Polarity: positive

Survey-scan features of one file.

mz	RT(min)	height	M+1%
522.501	15.39	4.2e1	54
245.881	15.39	3.8e1	-
609.612	15.39	3.4e1	-
928.231	15.39	1.8e1	-
648.630	15.40	5.0e1	-
526.529	15.40	4.3e1	-
574.533	15.40	3.5e1	-
138.975	15.40	2.8e1	-
686.659	15.40	2.6e1	42
672.628	15.40	2.4e1	-
628.575	15.40	2.3e1	-
506.464	15.40	2.2e1	-
539.531	15.40	2.2e1	-
675.637	15.40	1.5e1	-
692.644	15.41	4.5e1	-
563.528	15.41	2.9e1	-
706.701	15.41	2.3e1	-
484.476	15.41	2.1e1	-
511.497	15.41	2.0e1	-
590.563	15.42	4.7e1	-
588.549	15.42	4.2e1	-
539.539	15.42	3.4e1	-
664.677	15.42	3.1e1	-
646.630	15.42	3.0e1	-
471.327	15.42	2.9e1	-
595.590	15.42	2.6e1	-
600.542	15.42	2.5e1	-
603.564	15.42	2.5e1	-
528.543	15.42	2.3e1	-
670.627	15.42	1.9e1	-
286.898	15.42	1.8e1	-
730.714	15.42	1.8e1	-
533.476	15.42	1.7e1	-
207.016	15.42	1.3e1	-
607.594	15.42	3.1e1	-
615.558	15.42	2.2e1	-
651.636	15.42	1.8e1	-
559.377	15.42	1.5e1	-
313.268	15.43	3.9e1	-
630.591	15.43	3.7e1	-
537.519	15.43	2.8e1	-
674.640	15.43	2.8e1	-
642.595	15.43	2.8e1	-
470.461	15.43	2.0e1	-
544.491	15.43	1.8e1	-
714.672	15.43	1.7e1	-
481.451	15.43	1.1e1	-
383.275	15.44	5.4e1	32
634.616	15.44	4.7e1	-
427.305	15.44	4.1e1	-
560.515	15.44	3.8e1	45
635.630	15.44	2.5e1	-
663.652	15.44	2.2e1	-
482.456	15.44	2.1e1	-
273.166	15.44	1.8e1	-
696.636	15.44	1.6e1	-
450.379	15.44	1.4e1	-
967.584	15.44	1.4e1	-
538.530	15.45	5.8e1	-
142.988	15.45	3.4e1	-
654.619	15.45	2.7e1	-
527.531	15.45	1.5e1	-
535.494	15.45	1.4e1	-
531.265	15.45	1.2e1	-
540.547	15.46	5.0e1	-
610.611	15.46	4.5e1	-
522.495	15.46	3.9e1	-
586.515	15.46	2.7e1	-
603.553	15.46	2.6e1	-
553.558	15.46	2.5e1	-
702.677	15.46	2.1e1	-
102.124	15.46	1.6e1	-
485.487	15.46	1.2e1	-
145.955	15.47	4.5e1	-
508.480	15.47	3.3e1	-
635.624	15.47	2.9e1	-
532.479	15.47	2.8e1	-
600.548	15.47	2.7e1	-
413.265	15.47	2.1e1	-
558.498	15.47	2.1e1	-
734.735	15.47	1.3e1	-
699.652	15.47	1.1e1	-
182.960	15.47	4.9e1	-
522.503	15.47	4.4e1	-
658.629	15.47	4.1e1	-
563.540	15.47	2.8e1	-
629.573	15.47	2.1e1	-
494.808	15.47	2.1e1	-
518.463	15.47	1.8e1	-
497.489	15.47	1.5e1	-
113.516	15.47	1.1e1	-
604.571	15.48	5.1e1	-
609.603	15.48	3.5e1	-
689.662	15.48	1.7e1	-
627.539	15.48	1.6e1	-
499.501	15.48	1.5e1	-
183.963	15.48	1.3e1	-
648.637	15.49	5.2e1	-
636.641	15.49	5.1e1	-
607.586	15.49	3.3e1	-
637.631	15.49	3.1e1	-
539.522	15.49	2.8e1	-
656.607	15.49	2.8e1	-
645.608	15.49	2.3e1	-
927.241	15.49	1.7e1	-
700.519	15.49	1.2e1	-
575.530	15.50	2.7e1	-
573.515	15.50	2.1e1	-
626.546	15.50	2.0e1	-
680.683	15.50	2.0e1	-
679.671	15.50	1.9e1	-
593.587	15.51	2.8e1	-
482.464	15.51	2.7e1	-
441.297	15.51	2.7e1	-
453.782	15.51	2.1e1	-
716.694	15.51	2.0e1	-
103.958	15.51	1.8e1	-
691.664	15.51	1.6e1	-
740.701	15.51	1.1e1	-
540.536	15.52	5.3e1	-
534.495	15.52	4.8e1	-
638.644	15.52	3.4e1	-
539.535	15.52	3.2e1	-
647.621	15.52	2.9e1	-
581.577	15.52	2.9e1	-
678.675	15.52	2.7e1	-
528.538	15.52	2.2e1	-
744.721	15.52	1.5e1	-
215.124	15.52	1.4e1	-
149.026	15.52	1.3e1	-
632.596	15.53	4.2e1	-
584.528	15.53	3.0e1	-
625.641	15.53	2.9e1	-
686.654	15.53	2.3e1	-
561.509	15.53	2.1e1	-
521.485	15.53	1.9e1	-
667.693	15.53	1.2e1	-
568.573	15.53	5.7e1	-
652.660	15.53	3.6e1	-
579.560	15.53	3.5e1	-
705.476	15.53	1.8e1	-
673.646	15.53	1.5e1	-
124.966	15.53	1.2e1	-
701.660	15.53	1.2e1	-
738.687	15.53	1.1e1	-
648.627	15.54	4.6e1	-
664.665	15.54	3.6e1	-
633.608	15.54	3.4e1	-
572.515	15.54	3.2e1	-
591.569	15.54	2.7e1	-
758.569	15.54	2.3e1	-
558.487	15.54	2.0e1	-
728.680	15.54	1.7e1	-
313.900	15.54	1.5e1	-
650.658	15.55	4.5e1	-
510.489	15.55	4.4e1	-
560.513	15.55	4.2e1	-
611.626	15.55	2.4e1	-
544.477	15.55	2.1e1	-
661.457	15.55	1.3e1	-
759.597	15.55	1.3e1	-
602.557	15.56	4.4e1	-
101.505	15.56	2.9e1	-
492.453	15.56	1.8e1	-
468.444	15.56	1.7e1	-
142.991	15.57	3.2e1	-
245.877	15.57	2.8e1	-
714.670	15.57	2.3e1	-
612.647	15.57	1.3e1	-
182.964	15.58	4.5e1	-
548.515	15.58	4.1e1	-
523.497	15.58	2.6e1	-
649.637	15.58	2.6e1	-
639.655	15.58	2.4e1	-
659.627	15.58	2.2e1	-
158.966	15.58	2.0e1	-
703.688	15.58	1.9e1	-
671.619	15.58	1.7e1	-
273.167	15.58	1.7e1	-
708.728	15.58	1.6e1	-
689.682	15.58	1.5e1	-
472.477	15.58	1.2e1	-
692.696	15.58	3.6e1	-
676.664	15.58	3.6e1	-
165.988	15.58	3.5e1	-
546.503	15.58	3.4e1	-
704.691	15.58	2.8e1	-
549.506	15.58	2.7e1	-
600.410	15.58	2.7e1	-
680.694	15.58	1.9e1	-
509.484	15.58	1.8e1	-
685.632	15.58	1.7e1	-
454.437	15.58	1.4e1	-
576.545	15.59	6.1e1	-
510.500	15.59	4.4e1	-
621.601	15.59	3.1e1	-
589.541	15.59	2.7e1	-
595.596	15.59	2.7e1	-
528.553	15.59	1.9e1	-
567.563	15.60	4.9e1	-
596.597	15.60	4.7e1	-
607.596	15.60	3.8e1	-
498.500	15.60	3.2e1	-
637.632	15.60	3.1e1	-
146.979	15.60	3.0e1	-
577.540	15.60	3.0e1	-
165.991	15.60	2.9e1	-
600.403	15.60	2.8e1	-
453.776	15.60	2.1e1	-
701.661	15.60	1.8e1	-
182.961	15.61	4.3e1	-
553.547	15.61	3.8e1	-
338.339	15.61	3.7e1	-
658.618	15.61	3.6e1	-
674.640	15.61	3.0e1	-
284.912	15.61	2.9e1	-
541.539	15.61	2.1e1	-
136.019	15.61	1.4e1	-
752.687	15.61	1.4e1	-
167.986	15.61	1.2e1	-
616.566	15.62	4.4e1	-
642.589	15.62	3.6e1	-
496.486	15.62	2.9e1	-
223.988	15.62	2.9e1	-
575.539	15.62	2.7e1	-
555.556	15.62	2.5e1	-
640.561	15.62	1.7e1	-
441.301	15.62	1.7e1	-
591.546	15.63	4.1e1	-
614.554	15.63	3.6e1	41
603.555	15.63	3.4e1	-
563.530	15.63	3.3e1	-
525.516	15.63	2.7e1	-
506.461	15.63	2.6e1	-
484.472	15.63	2.4e1	-
514.524	15.63	2.3e1	-
413.267	15.63	2.2e1	-
156.988	15.63	1.3e1	-
662.652	15.64	4.5e1	-
597.593	15.64	2.5e1	-
625.634	15.64	2.5e1	-
645.609	15.64	2.3e1	-
561.516	15.64	2.3e1	-
480.439	15.64	1.9e1	-
928.236	15.64	1.5e1	-
546.495	15.64	3.3e1	-
138.978	15.64	2.0e1	-
507.474	15.64	1.3e1	-
655.591	15.64	1.2e1	-
483.464	15.64	1.1e1	-
524.515	15.65	5.3e1	-
678.675	15.65	4.5e1	-
672.628	15.65	3.2e1	-
626.568	15.65	3.0e1	-
932.616	15.65	2.9e1	-
704.699	15.65	2.5e1	-
547.501	15.65	2.3e1	-
598.625	15.65	1.6e1	-
696.621	15.65	1.5e1	-
616.574	15.66	4.8e1	-
534.495	15.66	4.5e1	-
628.574	15.66	3.5e1	65
692.683	15.66	3.2e1	-
684.646	15.66	2.7e1	-
117.960	15.66	1.3e1	-
674.650	15.67	4.3e1	-
512.507	15.67	3.7e1	-
567.571	15.67	3.7e1	-
686.649	15.67	3.6e1	-
600.536	15.67	3.6e1	-
586.533	15.67	3.5e1	-
670.629	15.67	2.6e1	-
570.583	15.67	2.5e1	-
715.179	15.67	2.0e1	-
530.464	15.67	1.5e1	-
468.435	15.67	1.5e1	-
581.571	15.68	3.9e1	-
593.574	15.68	3.7e1	-
682.622	15.68	2.3e1	-
718.709	15.68	2.2e1	-
728.698	15.68	1.9e1	-
339.338	15.68	1.5e1	-
306.891	15.68	1.3e1	-
590.561	15.69	5.8e1	-
243.886	15.69	4.8e1	-
574.527	15.69	4.3e1	-
572.510	15.69	2.8e1	-
383.268	15.69	2.1e1	-
535.493	15.69	2.0e1	-
559.385	15.69	2.0e1	-
527.543	15.69	1.8e1	-
513.517	15.69	1.4e1	-
102.083	15.69	1.1e1	-
938.577	15.69	6.0e1	34
631.586	15.69	2.9e1	-
245.881	15.69	2.8e1	-
656.597	15.69	2.5e1	-
521.475	15.69	1.4e1	-
513.505	15.69	1.3e1	-
646.620	15.70	5.4e1	-
577.551	15.70	3.9e1	-
688.668	15.70	3.4e1	-
625.642	15.70	2.6e1	-
677.647	15.70	2.4e1	-
142.991	15.70	2.1e1	-
687.644	15.70	1.7e1	-
524.407	15.70	1.5e1	-
129.986	15.70	1.2e1	-
551.530	15.71	3.9e1	-
700.677	15.71	2.5e1	-
640.573	15.71	2.2e1	-
284.908	15.71	2.2e1	-
515.358	15.71	2.0e1	-
101.966	15.71	1.1e1	-
632.605	15.72	5.7e1	-
638.643	15.72	4.6e1	-
596.607	15.72	4.6e1	-
595.589	15.72	3.8e1	-
226.953	15.72	1.7e1	-
494.807	15.72	1.3e1	-
554.556	15.73	6.2e1	-
644.602	15.73	4.4e1	-
614.555	15.73	3.6e1	-
690.685	15.73	3.6e1	-
625.631	15.73	3.1e1	-
570.589	15.73	2.9e1	-
496.478	15.73	2.8e1	-
523.505	15.73	2.2e1	-
609.612	15.74	3.4e1	-
186.148	15.74	1.2e1	-
110.016	15.74	1.1e1	-
162.904	15.74	1.1e1	-
662.650	15.75	5.5e1	-
522.494	15.75	4.8e1	-
573.392	15.75	3.3e1	-
486.493	15.75	1.8e1	-
485.341	15.75	4.6e1	-
588.543	15.75	4.6e1	-
672.628	15.75	3.2e1	-
568.432	15.75	2.4e1	-
599.516	15.75	2.3e1	-
714.682	15.75	2.2e1	-
718.693	15.75	1.9e1	-
696.637	15.75	1.7e1	-
655.591	15.75	1.6e1	-
453.778	15.75	1.4e1	-
508.480	15.76	4.4e1	-
565.538	15.76	4.2e1	-
642.576	15.76	3.6e1	-
579.556	15.76	3.4e1	-
413.274	15.76	3.2e1	-
639.658	15.76	2.6e1	-
691.696	15.76	2.1e1	-
695.719	15.76	1.8e1	-
648.637	15.77	5.2e1	-
703.695	15.77	1.9e1	-
533.480	15.77	1.9e1	-
689.665	15.77	1.6e1	-
472.475	15.77	1.6e1	-
102.089	15.77	1.1e1	-
100.957	15.77	1.1e1	-
650.644	15.78	6.1e1	43
574.519	15.78	4.2e1	-
589.540	15.78	2.9e1	-
583.593	15.78	2.5e1	-
510.495	15.79	5.0e1	43
704.695	15.79	3.2e1	56
635.615	15.79	3.2e1	-
498.489	15.79	3.1e1	-
354.188	15.79	2.6e1	-
645.609	15.79	2.6e1	-
728.688	15.79	2.5e1	-
601.540	15.79	2.3e1	-
573.512	15.79	2.2e1	-
486.346	15.79	2.1e1	-
514.532	15.79	2.0e1	-
683.599	15.79	1.2e1	-
672.643	15.80	3.6e1	-
649.642	15.80	3.6e1	-
482.466	15.80	3.0e1	-
542.554	15.80	2.8e1	-
223.984	15.80	2.4e1	-
804.550	15.80	1.4e1	-
556.464	15.80	1.1e1	-
529.357	15.80	4.7e1	-
666.669	15.80	4.1e1	-
565.549	15.80	4.1e1	-
595.583	15.80	3.7e1	-
642.590	15.80	3.7e1	-
525.518	15.80	3.1e1	-
397.214	15.80	2.6e1	-
506.469	15.80	2.4e1	-
532.484	15.80	2.4e1	-
641.579	15.80	1.9e1	-
524.404	15.80	1.7e1	-
661.639	15.81	2.6e1	-
629.562	15.81	2.4e1	-
597.491	15.81	1.2e1	-
508.468	15.82	4.2e1	-
567.558	15.82	3.9e1	-
